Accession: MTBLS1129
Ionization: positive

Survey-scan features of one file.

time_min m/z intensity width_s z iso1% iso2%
3.08 689.314 6.1e3 2 - - -
3.08 689.110 5.8e3 2 - - -
3.08 689.511 5.4e3 2 - - -
3.08 861.135 4.4e3 3 2 96 -
3.08 818.439 4.2e3 2 1 46 -
3.08 678.846 3.8e3 2 2 78 -
3.08 515.419 3.2e4 2 1 29 4
3.08 408.214 4.3e3 2 1 24 -
3.09 491.941 1.3e4 2 3 80 -
3.09 418.202 4.9e3 3 2 43 -
3.09 797.449 4.7e3 3 1 37 -
3.09 481.233 3.9e3 2 3 78 -
3.09 556.989 2.6e4 3 3 95 -
3.09 239.969 9.6e3 5 - - -
3.09 834.981 8.0e3 2 2 77 -
3.09 569.638 5.6e3 3 3 86 -
3.09 652.410 3.6e3 2 - - -
3.10 427.481 6.0e3 2 2 34 -
3.10 427.731 4.5e3 3 - - -
3.10 675.103 5.6e3 2 - - -
3.10 843.627 5.1e3 2 - - -
3.10 675.303 4.7e3 2 - - -
3.10 674.904 4.6e3 2 - - -
3.10 843.377 4.4e3 2 2 94 -
3.11 539.300 1.9e4 2 3 90 -
3.11 590.819 6.2e3 2 2 82 -
3.11 808.440 6.2e3 2 2 83 -
3.11 551.946 3.9e3 3 - - -
3.12 726.338 3.1e4 2 2 76 -
3.12 497.213 8.1e3 2 3 77 -
3.12 536.905 6.6e3 2 3 50 -
3.12 600.350 4.2e3 3 2 57 -
3.12 243.206 3.0e4 3 1 12 -
3.12 451.217 1.6e4 2 1 21 -
3.13 633.320 5.0e3 3 2 68 -
3.13 489.733 4.2e3 3 2 71 -
3.13 326.826 3.9e3 2 3 52 -
3.13 422.551 5.9e3 2 3 66 -
3.13 556.321 3.8e3 1 3 84 -
3.14 273.166 1.8e4 3 1 12 -
